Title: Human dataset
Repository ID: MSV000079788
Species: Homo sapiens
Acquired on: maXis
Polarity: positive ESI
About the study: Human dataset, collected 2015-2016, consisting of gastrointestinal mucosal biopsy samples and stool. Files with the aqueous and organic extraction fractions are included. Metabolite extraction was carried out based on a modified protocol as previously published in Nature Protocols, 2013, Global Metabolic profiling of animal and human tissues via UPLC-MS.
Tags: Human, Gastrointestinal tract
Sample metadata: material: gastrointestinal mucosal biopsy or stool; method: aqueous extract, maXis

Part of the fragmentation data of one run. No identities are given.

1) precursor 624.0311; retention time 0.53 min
strong (>30%): 622.0284
medium (5-30%): 540.0048
weak (<5%): 477.9872

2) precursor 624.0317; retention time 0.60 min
strong (>30%): 622.0286
medium (5-30%): 540.0045
weak (<5%): 477.9873

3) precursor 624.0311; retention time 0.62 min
strong (>30%): 622.0287
medium (5-30%): 540.0038
weak (<5%): 477.9872

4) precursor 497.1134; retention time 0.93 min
strong (>30%): 136.0610 152.0555
medium (5-30%): 135.0309 141.9921 172.1091 177.0307 178.0929 189.0093 261.1309 279.0290 306.0710 306.0802 327.9938 348.0709 356.1266 360.2572 411.1067 437.1530

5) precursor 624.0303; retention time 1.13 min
strong (>30%): 622.0288
medium (5-30%): 540.0040
weak (<5%): 477.9872

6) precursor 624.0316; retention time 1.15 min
strong (>30%): 622.0287
medium (5-30%): 540.0045
weak (<5%): 477.9870

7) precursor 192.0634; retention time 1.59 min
strong (>30%): 146.0598
medium (5-30%): 99.0250 118.0647 119.0497 122.9680 128.0504 134.0714
weak (<5%): 91.0489 108.9335 113.9510 116.0473 117.0585 128.0707 135.0444 144.0462 147.0607 150.9401 178.9454

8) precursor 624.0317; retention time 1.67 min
strong (>30%): 622.0286
medium (5-30%): 540.0041
weak (<5%): 477.9873

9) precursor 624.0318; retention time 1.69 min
strong (>30%): 622.0287
medium (5-30%): 540.0042
weak (<5%): 477.9878 558.0145

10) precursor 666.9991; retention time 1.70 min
strong (>30%): 622.0263
medium (5-30%): 540.0062 622.1089 623.0272 624.0339
weak (<5%): 415.9653 558.0119 560.0026

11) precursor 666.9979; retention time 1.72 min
strong (>30%): 622.0267
medium (5-30%): 540.0054 623.0270 624.0328
weak (<5%): 373.9520 602.0176 655.9950

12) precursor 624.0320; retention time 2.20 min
strong (>30%): 622.0286
medium (5-30%): 540.0039
weak (<5%): 477.9874

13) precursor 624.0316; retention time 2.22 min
strong (>30%): 622.0287
medium (5-30%): 477.9875 540.0040

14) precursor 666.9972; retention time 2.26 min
strong (>30%): 622.0250
medium (5-30%): 104.0482 110.0718 136.0591 181.0951 187.0877 277.1299 301.1843 393.9695 395.9858 423.0538 452.1741 477.9865 538.7505 540.0048 602.0232 623.0297 640.7457

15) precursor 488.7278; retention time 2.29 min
strong (>30%): 120.0800 175.1205 255.1427 257.1639 276.1343
medium (5-30%): 129.0986 177.1023 213.0910 217.0848 231.0620 272.1739 280.9150 288.0807 343.2156 384.2120 408.1460 442.8977 458.2318

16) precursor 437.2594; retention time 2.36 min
strong (>30%): 129.1018 157.1062 211.1548 253.1644 399.2342
medium (5-30%): 102.0887 110.0723 130.0859 130.1038 183.1115 200.1210 225.1230 257.1594 258.1468 311.1654 315.1688 329.1736 400.2354

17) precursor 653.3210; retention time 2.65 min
strong (>30%): 653.3232
medium (5-30%): 120.0804 129.1008 136.0663 152.0560 158.0918 175.1212 189.0750 203.0801 259.1057 259.1377 277.1138 303.1746 360.1422 373.1187 517.8491 542.7164 544.8068

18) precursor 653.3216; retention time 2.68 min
strong (>30%): 653.3243
medium (5-30%): 115.0848 120.0798 136.0753 175.1153 198.1183 252.1125 259.1017 259.1391 276.1657 277.1123 326.1714 332.1560 378.1678 497.2460 501.2477 614.8928 636.3282

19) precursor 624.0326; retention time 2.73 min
strong (>30%): 622.0287
medium (5-30%): 540.0044
weak (<5%): 477.9867

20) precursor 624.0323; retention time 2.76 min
strong (>30%): 622.0287
medium (5-30%): 540.0045
weak (<5%): 477.9872 558.0146

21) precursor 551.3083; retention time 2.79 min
strong (>30%): 102.0540 129.1007 136.0624 141.1016 147.0735 169.0974 197.1268 240.1321 241.0855 311.1656
medium (5-30%): 112.0473 137.0825 145.0982 159.0891 195.1107 216.1349 284.1203 408.2245

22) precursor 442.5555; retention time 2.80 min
strong (>30%): 110.0701 120.0781 129.1012 136.0596 152.0543 187.1414
medium (5-30%): 141.0967 156.0777 157.0959 167.0770 180.0732 183.1137 189.0875 198.0845 225.0991 233.1221 257.1378 369.1551

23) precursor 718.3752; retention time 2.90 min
strong (>30%): 102.0561 110.0713 213.0858 259.0906 324.1139 342.1273 360.1359 399.1828 413.1637
medium (5-30%): 129.1014 175.1211 199.0720 240.1341 241.0802 298.1364 332.1422 541.2838 553.2490

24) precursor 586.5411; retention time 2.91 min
strong (>30%): 110.0714 129.1019 133.0592 201.1221 558.0139
medium (5-30%): 112.0852 136.0758 141.1013 183.1086 199.1801 215.1366 247.1237 257.1909 301.1453 327.1604 357.2126 372.1996 418.7271

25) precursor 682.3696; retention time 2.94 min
strong (>30%): 141.1012 169.0969 213.0879 240.1325 241.0795 259.0939 311.1692 342.1278 413.1636
medium (5-30%): 195.0764 343.1329 360.1382 382.2051 471.3250 523.2845 550.2903 594.3292 622.0314

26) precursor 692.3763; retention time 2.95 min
strong (>30%): 169.0954 213.0867 240.1325 342.1273
medium (5-30%): 141.1004 195.0767 241.0831 241.1365 259.0915 275.2065 314.1298 343.1308 360.1396 408.2267 413.1662 431.1716 471.3265 602.0161

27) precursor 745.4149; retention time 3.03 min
strong (>30%): 745.4174
medium (5-30%): 110.0719 156.0808 175.1231 201.1234 217.0800 243.0428 253.1633 254.1598 312.1910 313.1893 317.1541 372.2439 426.2325 538.7506 586.9160 635.6190 658.3909

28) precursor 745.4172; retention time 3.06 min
strong (>30%): 745.4165
medium (5-30%): 110.0703 115.0870 127.0863 129.1048 146.0601 157.1048 173.1305 225.1223 253.1637 313.1819 382.2039 399.2341 453.2824 459.2352 470.3097 617.3580 728.4047

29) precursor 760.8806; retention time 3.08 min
strong (>30%): 169.0963 213.0849 240.1320 342.1279 360.1357 382.2061 431.1748 541.2976 695.9762 739.9581
medium (5-30%): 195.0796 241.0795 259.0933 332.1410 413.1632 479.2588 545.7902 677.9620

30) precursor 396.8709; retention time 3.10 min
strong (>30%): 110.0697 120.0805 129.1013 136.0745 225.0950
medium (5-30%): 103.0527 115.9580 130.0911 141.1001 166.0589 175.1158 183.1489 187.1068 197.1020 254.1197 282.1157 341.1885 393.9690

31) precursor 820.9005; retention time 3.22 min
strong (>30%): 259.0897 298.1414 342.1285 343.1330 343.1962 360.1352 413.1645 472.2742 605.8206 640.3658 641.3398 812.4501
medium (5-30%): 136.0586 199.0729 284.1278 525.2990 606.3215 642.3596

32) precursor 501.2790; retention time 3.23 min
strong (>30%): 102.0534 110.0713 120.0787 129.1008 136.0736 169.0666 173.0916 173.1293 175.1228 244.0919 258.1433 286.1519
medium (5-30%): 104.0503 130.0830 157.1034 195.1095 243.1315 268.1290

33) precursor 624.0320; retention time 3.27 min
strong (>30%): 622.0292
medium (5-30%): 477.9879 540.0049
weak (<5%): 558.0148

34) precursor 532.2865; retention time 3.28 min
strong (>30%): 104.0527 110.0698 129.1014 136.0758 173.1266 175.1186 217.1374 255.1455 271.1743 532.2908
medium (5-30%): 98.0623 120.0793 169.1351 176.1197 201.1225 210.0870 226.1159 229.1216

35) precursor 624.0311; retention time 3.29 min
strong (>30%): 622.0289
medium (5-30%): 477.9872 540.0043
weak (<5%): 558.0147

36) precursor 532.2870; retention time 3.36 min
strong (>30%): 112.0865 129.1021 167.0815 173.1243 175.1175 245.0963 271.1776 532.2886
medium (5-30%): 110.0726 115.0872 120.0792 136.0749 155.0801 169.1305 171.1133 199.1037 201.1193 218.1441

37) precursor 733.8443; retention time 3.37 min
strong (>30%): 227.0653 316.1120 387.1495
medium (5-30%): 129.1000 217.0802 245.0746 246.0764 248.1588 258.1063 286.1020 288.1184 304.1122 317.1113 349.2039 369.1385 388.1509 462.2921 486.2177

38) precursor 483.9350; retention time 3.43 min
strong (>30%): 110.0703 129.1014 156.0752 171.1486 186.0871 209.1014 228.1324 266.1583
medium (5-30%): 120.0816 143.1165 158.0931 171.1146 181.1064 199.1411 257.1241 319.1364 481.2593 482.2683

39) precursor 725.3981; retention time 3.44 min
strong (>30%): 110.0707 129.1003 156.0762 171.1486 199.1452 228.1344 299.2052 327.1966 447.2385 725.4039
medium (5-30%): 120.0787 138.0665 209.1029 273.1395 283.1847 299.1694 311.1358 626.8325

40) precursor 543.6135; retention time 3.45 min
strong (>30%): 127.0499 129.1016 171.1107 185.0919 201.1207 213.0845 226.1549 284.1221 471.3235
medium (5-30%): 145.0605 147.1120 161.0922 171.0759 173.0558 189.0831 240.1361 246.1811 355.1972

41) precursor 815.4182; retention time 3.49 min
strong (>30%): 129.1017 171.0753 183.1120 201.1216 213.0894 226.1534 284.1234 286.1383 326.0976 355.1593 373.1682 456.2062 471.3272 474.2199 578.3128 578.8127 773.4350 815.4156

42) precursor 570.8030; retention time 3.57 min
strong (>30%): 156.0106 285.0197
medium (5-30%): 108.0444 129.1011 157.0135 158.0065 286.0222 287.0171

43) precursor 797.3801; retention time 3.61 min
strong (>30%): 129.1013 131.1170 242.1483 313.1856
medium (5-30%): 155.0797 175.1182 183.1495 200.1406 201.0849 208.0962 214.1540 225.1217 226.1213 228.1727 303.1767 339.2003 431.1395 631.3145

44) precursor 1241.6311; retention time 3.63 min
strong (>30%): 129.1020 226.1179 1241.6248
medium (5-30%): 209.0952 225.1453 227.1154 244.1284 258.1503 344.1805 355.1625 476.3242 491.2107 544.2047 622.0329 748.3391 914.6707 1031.1652 1151.0851

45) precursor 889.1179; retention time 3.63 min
strong (>30%): 129.1014 185.0909 227.0661 228.0705 245.0736 258.1069 288.1145 316.1128 325.1461 387.1475
medium (5-30%): 130.1080 187.0689 303.2086 373.1346 403.2261 441.2017 831.3938 870.3731

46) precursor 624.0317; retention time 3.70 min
strong (>30%): 622.0293
medium (5-30%): 540.0048
weak (<5%): 477.9879 558.0144

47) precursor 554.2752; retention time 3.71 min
strong (>30%): 110.0709 120.0813 129.1019 136.0741 167.0914 201.1253 237.1232
medium (5-30%): 102.0556 104.0542 166.0573 186.1215 193.0922 195.0875 197.1006 209.0891 341.1918 344.1573 526.3041

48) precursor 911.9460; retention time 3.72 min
strong (>30%): 316.1115 387.1514
medium (5-30%): 129.1019 147.1145 215.1024 217.0825 227.0660 245.0745 260.1969 288.1165 317.1156 375.2208 388.1524 486.2204 503.3152 902.9412 903.4487 911.9455

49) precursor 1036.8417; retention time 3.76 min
strong (>30%): 245.0759 288.1179 316.1126 387.1498
medium (5-30%): 102.0551 129.1061 133.0608 227.0630 244.1304 298.0991 316.1517 317.1162 329.1760 357.1782 369.1388 388.1520 389.1549 486.2165

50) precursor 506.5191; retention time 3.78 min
strong (>30%): 102.0532 110.0691 120.0817 129.1012 130.0844 155.0820 159.0870 173.1271 183.0799 200.1132 201.1214 215.1384 227.1015 240.1351 400.2234
medium (5-30%): 185.1679 187.0718 270.1043

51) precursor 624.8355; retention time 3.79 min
strong (>30%): 622.0286
medium (5-30%): 477.9873 540.0055 623.0304
weak (<5%): 558.0142

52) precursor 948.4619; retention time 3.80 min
strong (>30%): 227.0657 316.1129 387.1493
medium (5-30%): 129.1009 133.0603 169.0965 171.1114 187.0708 245.0752 258.1072 286.1020 288.1179 301.1492 317.1156 388.1513 486.2186 700.3297 948.4636

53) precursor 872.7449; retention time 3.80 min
strong (>30%): 129.1017 181.0958 183.1469 199.1070 209.0895 242.1496 294.1803 303.1793 339.2024 450.2317 521.2653 859.4323
medium (5-30%): 422.2363 431.1396 540.2902 754.3565 859.9302 860.4201

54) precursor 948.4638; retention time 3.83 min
strong (>30%): 227.0657 316.1128 387.1496
medium (5-30%): 129.1026 133.0596 187.0709 217.0819 245.0761 258.1070 288.1178 301.1497 317.1160 388.1519 486.2177
weak (<5%): 228.0682 502.1810 520.1872

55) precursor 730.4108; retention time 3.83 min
strong (>30%): 129.1029 169.0964 181.0957 183.1479 195.0754 211.1417 213.0864 241.0815 270.1435 282.1791 342.1304 360.1350 413.1629 471.3212
medium (5-30%): 314.1344 316.1138 361.1463 480.2920

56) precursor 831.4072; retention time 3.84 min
strong (>30%): 129.1024 227.0658 242.1471 316.1131 339.2063 387.1523
medium (5-30%): 131.1155 169.0992 208.1052 213.0853 216.1373 240.1327 245.0755 258.1024 317.1143 341.1483 406.2414 543.2754

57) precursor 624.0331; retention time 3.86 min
strong (>30%): 622.0302
medium (5-30%): 540.0054
weak (<5%): 477.9880

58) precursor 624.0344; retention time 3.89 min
strong (>30%): 622.0303
medium (5-30%): 540.0057
weak (<5%): 477.9888

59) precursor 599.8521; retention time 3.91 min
strong (>30%): 120.0796 129.1004 143.1165 171.1112 441.2705 441.7647 514.8022 599.8583
medium (5-30%): 121.0829 136.0749 175.1189 185.0913 187.1409 195.1062 201.1212 280.1653 468.2680 492.7971

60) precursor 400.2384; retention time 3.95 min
strong (>30%): 115.9594 120.0803 143.1172
medium (5-30%): 110.0696 121.0839 157.0971 167.0816 171.1129 173.1275 175.1154 185.0933 210.1311 237.1366 254.1584 255.1483 296.1698 313.1956 349.7244

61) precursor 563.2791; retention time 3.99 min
strong (>30%): 110.0695 120.0820 129.1005 136.0746 155.0794 158.0903 159.0768 173.1251 175.1191 185.0916 187.0704 199.0718 201.1225 212.1008 213.0868 227.1012 370.1667 379.2055

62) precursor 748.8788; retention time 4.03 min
strong (>30%): 102.0530 120.0782 129.1016 136.0759 175.1212 187.1430 201.1235 215.1354 229.1128 245.0715 328.2249
medium (5-30%): 110.0706 159.0829 197.1318 227.1070 368.2050 431.2332 581.2961

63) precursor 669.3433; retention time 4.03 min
strong (>30%): 129.1034 622.0257
medium (5-30%): 110.0709 155.1149 169.1301 171.1103 199.1023 200.1417 215.1358 257.1336 269.1227 271.1270 326.1383 415.1588 453.2075 500.2292 622.1699 623.0272

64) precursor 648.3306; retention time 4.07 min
strong (>30%): 110.0708 129.1017 143.1151
medium (5-30%): 120.0779 136.0733 147.0786 155.0805 173.1290 175.1179 183.1501 185.0905 185.1265 187.0707 213.0853 217.0803 286.1369 400.2103 598.2725

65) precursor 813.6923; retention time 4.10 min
strong (>30%): 129.1007 133.0590 155.0817 175.0721 207.1117 240.1309 255.1422 268.0942 272.1686 286.1014 304.1168 342.1805 343.2068 357.1393 375.1544 488.2308 622.0261 701.3191

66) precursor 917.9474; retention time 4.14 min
strong (>30%): 235.1186 237.1215 265.1167 711.8541 917.9501
medium (5-30%): 120.0811 147.1126 166.0616 207.1217 238.1250 246.1793 266.1190 412.1845 712.3605 712.8629 785.3860 785.8870 786.3954

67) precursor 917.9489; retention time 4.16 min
strong (>30%): 110.0727 120.0791 129.1029 207.1207 216.0962 235.1185 237.1240 246.1811 265.1176 266.1180 663.3251 711.8604 712.3600 712.8622 786.4056 795.3485 909.4000 917.9514

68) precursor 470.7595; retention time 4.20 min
strong (>30%): 120.0801
medium (5-30%): 103.0529 121.0827 129.1017 130.0857 147.1127 171.1127 181.0975 199.1053 207.1114 230.1491 233.1631 248.1590 282.1428 349.2067 428.2472 446.2609
weak (<5%): 447.2603

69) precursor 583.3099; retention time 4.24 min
strong (>30%): 129.1019 166.1105 175.1177 183.1469 200.1374 201.1235 215.1361 217.0844 325.1835
medium (5-30%): 120.0784 126.0543 130.0514 130.0881 195.1121 297.1714 314.1911 558.0133 580.3009

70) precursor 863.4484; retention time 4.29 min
strong (>30%): 129.1010 173.0907 173.1281 183.1467 186.0955 201.1228 211.1476 243.1055 272.1602 356.1922 373.2091 436.2272 453.2401 472.1636 861.3976
medium (5-30%): 174.1302 175.1193 197.1283

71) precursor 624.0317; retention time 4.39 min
strong (>30%): 622.0290
medium (5-30%): 540.0045
weak (<5%): 477.9880

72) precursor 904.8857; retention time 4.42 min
strong (>30%): 172.0600 185.0944 231.0999 241.0808 258.1074 259.0920 301.1005 342.1263 371.1558 387.1505 430.1427 513.1837 531.1905 540.3131 596.2161 614.2258 685.2696 894.3389

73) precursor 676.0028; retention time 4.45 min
strong (>30%): 110.0720 120.0815 129.0995 136.0742 159.0912 187.1100 227.0680 230.1103 624.8605
medium (5-30%): 130.0622 156.0813 226.1556 249.1327 284.1294 300.1536 333.1552 355.2222 533.2487

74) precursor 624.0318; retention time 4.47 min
strong (>30%): 622.0291
medium (5-30%): 540.0049
weak (<5%): 477.9876 558.0143
